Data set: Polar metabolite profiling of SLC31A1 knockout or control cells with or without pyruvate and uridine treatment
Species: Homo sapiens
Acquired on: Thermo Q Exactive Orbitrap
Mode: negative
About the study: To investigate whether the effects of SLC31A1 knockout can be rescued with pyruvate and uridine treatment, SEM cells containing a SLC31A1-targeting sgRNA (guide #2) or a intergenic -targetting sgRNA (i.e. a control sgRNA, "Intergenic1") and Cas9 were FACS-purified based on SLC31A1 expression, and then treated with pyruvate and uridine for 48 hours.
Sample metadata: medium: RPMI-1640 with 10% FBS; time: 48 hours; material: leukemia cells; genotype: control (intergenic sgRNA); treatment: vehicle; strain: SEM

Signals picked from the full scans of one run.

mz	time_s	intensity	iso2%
94.981	12	2.7e6	-
94.981	42	2.9e6	-
94.981	59	2.9e6	-
885.557	90	3.3e6	23
283.265	93	5.7e6	2
349.009	93	1.7e6	9
379.007	94	1.0e8	8
306.986	94	9.2e6	10
255.233	94	7.0e6	1
364.987	94	1.7e6	-
422.997	94	1.1e8	8
226.018	94	3.9e7	5
153.997	94	2.9e7	4
333.014	94	1.2e7	17
350.976	94	6.2e6	7
242.013	94	5.9e6	6
847.008	94	5.4e6	21
152.989	94	2.4e6	-
332.006	94	2.3e6	-
454.969	94	1.7e6	15
374.246	97	2.5e6	3
293.176	97	1.7e6	-
820.576	100	1.6e6	-
547.963	111	2.2e6	42
94.981	114	3.4e6	-
157.124	120	1.8e6	-
646.989	133	3.0e6	19
155.986	135	7.1e6	29
161.036	135	2.1e6	-
135.056	138	6.5e7	-
165.067	138	3.4e6	-
237.052	138	2.9e6	-
121.041	138	1.9e6	-
170.002	150	4.8e6	32
94.981	150	3.2e6	-
138.020	150	2.0e6	-
122.007	156	3.7e6	-
447.975	156	2.3e6	-
178.992	157	6.5e7	5
148.994	157	5.7e7	5
120.999	157	1.7e7	5
94.981	157	3.5e6	-
147.020	157	3.2e6	-
161.990	159	2.1e6	-
222.982	163	1.4e7	5
446.972	163	1.3e7	-
150.002	163	6.1e6	-
138.020	163	2.2e6	-
193.008	166	1.6e7	-
94.981	169	3.3e6	-
410.961	174	5.1e6	-
122.991	177	2.6e6	-
319.970	177	1.7e6	-
381.970	178	2.4e6	-
126.968	181	6.5e6	-
170.010	181	2.7e6	-
458.910	183	1.5e7	-
460.905	183	2.6e6	-
122.991	184	7.7e6	-
365.975	184	6.5e6	-
459.912	186	2.6e6	-
126.968	186	8.3e6	-
138.020	186	2.1e6	-
124.994	187	3.3e6	-
138.986	187	2.3e6	-
94.981	189	3.5e6	-
122.991	192	1.0e7	-
122.991	195	1.3e7	-
338.958	195	8.2e6	12
129.019	195	6.0e6	-
426.938	196	1.5e8	12
382.948	196	2.8e6	-
135.057	196	6.7e6	-
124.994	198	5.8e6	-
153.993	198	4.3e6	-
142.963	198	1.7e6	-
184.961	199	6.2e7	-
154.963	199	3.1e7	3
292.965	199	1.0e7	15
289.954	199	2.9e6	-
101.024	199	2.5e6	-
126.968	201	1.3e7	-
228.951	201	8.2e6	-
111.009	201	2.3e6	-
291.957	201	1.7e6	-
398.966	202	1.6e6	-
129.019	202	1.5e7	-
156.959	202	2.7e6	-
185.965	204	4.1e6	-
186.957	205	6.5e6	-
99.009	207	2.1e6	-
122.991	210	3.7e7	-
822.914	210	5.2e6	-
106.996	210	2.5e6	-
258.010	211	4.0e6	-
277.995	211	2.4e6	-
155.967	214	2.0e6	-
154.996	214	2.0e6	-
189.992	214	1.8e6	-
258.018	217	2.2e6	-
138.968	217	2.0e6	-
197.481	217	1.8e6	-
618.958	217	1.7e6	-
394.987	218	4.4e6	-
257.868	218	3.1e6	-
110.991	220	2.4e7	-
394.897	221	2.5e6	-
164.989	221	3.8e6	-
257.871	223	4.8e6	-
106.996	223	4.0e6	-
394.756	223	2.9e6	-
258.026	223	1.9e6	-
153.993	224	9.2e6	-
111.994	224	1.7e6	-
94.996	226	3.9e6	-
153.988	226	2.0e6	-
138.980	226	1.8e6	-
152.984	227	2.2e6	-
257.865	227	1.8e6	-
200.013	229	2.6e6	-
138.992	229	2.2e6	-
87.996	229	1.9e6	-
154.993	229	1.7e6	-
258.010	230	6.1e6	-
277.996	230	2.6e6	-
154.996	230	2.3e6	-
175.486	230	2.1e6	-
243.985	230	1.6e6	-
138.989	232	3.8e6	-
257.875	232	2.9e6	-
168.046	232	1.9e6	-
215.988	232	1.9e6	-
197.481	232	1.8e6	-
122.991	233	5.2e7	-
107.991	233	9.2e6	-
258.096	233	3.4e6	-
112.987	233	2.2e6	-
153.993	235	1.0e7	-
106.996	235	4.4e6	-
198.014	235	2.2e6	-
138.968	235	2.1e6	-
194.011	235	1.7e6	-
258.004	236	5.0e6	-
258.088	236	3.6e6	-
257.867	237	3.9e6	-
257.963	238	6.5e6	-
258.999	239	2.4e6	-
122.991	241	5.5e7	-
153.993	241	1.0e7	-
229.959	241	4.0e6	-
168.046	241	1.8e6	-
151.981	242	7.0e6	-
94.996	242	3.8e6	-
212.018	242	2.5e6	-
257.937	243	2.0e6	-
257.875	244	5.2e6	-
154.996	244	2.5e6	-
87.997	244	2.5e6	-
234.985	244	1.8e6	-
123.986	245	3.1e6	-
202.987	245	2.4e6	-
258.095	246	4.0e6	-
395.181	246	2.8e6	-
395.052	246	2.3e6	-
258.027	246	2.0e6	-
394.761	247	3.1e6	-
258.019	248	2.9e6	-
153.993	248	8.6e6	-
258.087	248	4.0e6	-
277.992	248	3.6e6	-
138.992	248	2.6e6	-
138.980	248	2.1e6	-
228.979	250	8.7e6	-
106.996	250	6.5e6	-
88.107	250	1.6e6	-
305.970	251	4.9e6	-
176.018	251	2.1e6	-
194.011	251	1.7e6	-
256.974	252	5.3e6	-
112.987	252	2.1e6	-
168.046	252	2.0e6	-
258.094	254	4.9e6	-
395.180	254	3.1e6	-
164.018	254	3.7e6	-
201.002	254	1.8e6	-
260.980	255	3.1e7	-
242.982	255	1.8e7	-
174.984	255	1.7e7	-
257.963	255	7.0e6	-
197.481	255	2.5e6	-
153.993	257	1.0e7	-
394.759	257	3.8e6	-
140.990	257	1.6e6	-
245.982	258	7.9e6	-
244.974	258	7.7e6	-
162.002	258	5.6e6	-
202.987	258	2.7e6	-
205.974	258	2.3e6	-
228.008	258	2.0e6	-
822.915	258	2.0e6	-
138.968	258	1.9e6	-
395.008	260	7.4e6	-
196.979	260	2.1e7	-
216.979	260	7.7e6	-
225.997	260	3.2e6	-
154.996	260	3.1e6	-
189.979	260	2.3e6	-
87.996	261	3.7e6	-
261.974	261	3.6e6	-
198.002	261	3.0e6	-
215.988	261	2.7e6	-
217.987	263	5.8e6	-
394.749	263	2.8e6	-
395.173	264	4.0e6	-
122.991	264	5.8e7	-
94.996	264	5.4e6	-
138.991	264	2.7e6	-
138.980	264	2.2e6	-
140.990	264	1.8e6	-
124.994	266	1.2e7	-
177.979	266	3.6e6	-
229.975	266	2.5e6	-
230.996	266	1.8e6	-
257.937	267	2.9e6	-
153.993	267	1.0e7	-
175.010	267	5.2e6	-
139.985	267	3.7e6	-
178.987	267	2.3e6	-
184.023	267	2.2e6	-
243.989	267	1.7e6	-
129.019	267	1.7e6	-
261.980	269	2.3e7	-
87.885	269	1.2e7	-
138.989	269	7.4e6	-
395.180	269	3.5e6	-
258.010	270	8.0e6	-
352.971	270	1.3e7	-
205.974	270	2.3e6	-
197.481	270	1.9e6	-
150.002	270	1.6e6	-
257.960	271	8.4e6	-
257.876	272	4.1e6	-
154.996	272	3.1e6	-
257.865	272	2.4e6	-
197.977	272	2.1e6	-
241.975	272	1.7e6	-
379.008	273	1.9e6	-
260.987	273	2.3e7	-
112.987	273	3.0e6	-
154.003	273	2.3e6	-
201.992	275	7.7e6	-
139.023	275	2.4e6	-
201.002	275	1.8e6	-
394.752	276	3.9e6	-
303.975	276	4.7e7	-
110.991	276	3.2e7	-
139.989	276	2.6e7	-
123.999	276	9.8e6	-
398.959	276	6.0e6	-
262.988	276	3.9e6	-
198.002	276	3.6e6	-
201.021	276	3.0e6	-
306.949	277	2.7e6	-
154.985	278	1.1e7	-
153.993	278	8.8e6	-
170.995	278	8.2e6	-
212.984	278	7.5e6	-
204.979	278	7.3e6	-
258.089	278	6.0e6	-
138.989	278	5.4e6	-
257.970	279	1.7e7	-
275.013	279	1.7e6	-
350.976	279	1.4e8	-
275.980	279	5.0e7	-
172.023	279	1.0e7	-
395.000	279	5.9e6	-
394.761	279	5.0e6	-
87.997	279	4.1e6	-
258.098	279	3.4e6	-
395.185	279	2.7e6	-
243.986	279	2.2e6	-
306.842	279	1.6e6	-
274.980	281	7.7e6	-
212.018	281	2.7e6	-
257.982	282	2.7e9	10
138.986	282	3.8e8	-
199.010	282	1.8e7	-
232.974	282	1.6e7	-
153.993	282	1.1e7	-
230.982	282	8.0e6	-
308.991	282	7.6e6	-
171.015	282	6.2e6	-
232.986	282	4.8e6	-
277.995	282	4.4e6	-
307.023	283	2.9e6	-
213.992	284	2.4e7	-
215.995	284	6.6e6	-
277.975	284	6.1e6	-
226.009	284	5.2e6	-
94.996	284	4.4e6	-
229.975	284	2.4e6	-
395.020	285	1.1e7	-
232.993	285	4.1e6	-
394.749	285	2.8e6	-
394.882	285	2.5e6	-
88.107	285	1.8e6	-
198.014	285	1.7e6	-
395.036	286	4.4e6	-
184.023	287	2.3e6	-
257.953	288	8.9e6	-
258.026	288	2.1e6	-
189.979	288	1.9e6	-
261.215	289	3.1e6	-
395.051	289	2.7e6	-
197.987	290	1.2e8	-
169.992	290	1.1e8	-
273.977	290	5.7e7	-
139.989	290	2.6e7	-
257.996	290	2.1e7	-
140.982	290	1.8e7	-
258.004	290	6.9e6	-
257.963	290	6.5e6	-
138.988	290	5.6e6	-
214.987	290	5.2e6	-
168.046	290	2.2e6	-
108.004	290	2.2e6	-
260.992	291	3.6e7	-
394.966	291	2.4e9	8
306.986	291	6.0e8	-
308.981	291	5.4e7	-
276.988	291	3.6e7	-
151.981	291	8.2e6	-
135.986	291	7.5e6	-
203.995	291	7.4e6	-
185.969	291	5.7e6	-
261.974	291	4.7e6	-
138.992	291	3.6e6	-
147.030	291	2.1e6	-
200.983	291	1.7e6	-
152.989	293	2.1e8	-
122.991	293	6.2e7	-
110.991	293	3.2e7	-
231.990	293	2.7e7	-
227.005	293	1.7e7	-
171.988	293	5.6e6	-
168.984	293	5.1e6	-
258.097	293	3.7e6	-
234.985	293	1.9e6	-
201.002	293	1.8e6	-
229.987	294	3.2e8	-
200.018	294	2.6e7	-
275.972	294	5.4e6	-
398.966	294	5.1e6	-
154.996	294	4.5e6	-
234.970	294	2.1e6	-
790.943	295	3.9e8	-
792.941	295	8.8e7	9
87.885	295	1.9e7	-
198.990	295	9.6e6	-
258.000	295	8.4e6	-
395.000	295	5.5e6	-
87.884	295	5.5e6	-
134.007	295	3.9e6	-
278.983	295	3.6e6	-
139.023	295	2.8e6	-
88.107	295	2.2e6	-
175.486	295	2.2e6	-
188.984	295	2.1e6	-
394.924	297	9.9e6	-
257.960	297	7.9e6	-
230.990	297	3.9e7	-
231.982	297	2.7e7	-
301.012	297	6.9e6	-
87.997	297	5.4e6	-
395.173	297	5.2e6	-
310.978	297	1.6e6	-
791.946	298	1.3e8	-
307.989	298	7.4e7	-
394.939	298	1.7e7	-
98.743	298	5.0e6	-
214.995	298	4.3e6	-
229.959	298	4.3e6	-
189.992	298	3.6e6	-
202.987	298	2.5e6	-
153.997	300	4.1e8	5
351.979	300	2.0e7	13
277.995	300	4.1e6	-
124.987	300	3.4e6	-
205.974	300	2.9e6	-
197.481	300	2.7e6	-
795.941	300	2.4e6	-
112.987	300	2.2e6	-
108.004	300	1.7e6	-
395.036	301	4.4e6	-
396.022	301	2.1e6	-
304.978	301	7.0e6	-
106.996	301	5.9e6	-
394.755	301	4.9e6	-
321.985	301	3.5e6	-
184.023	301	2.6e6	-
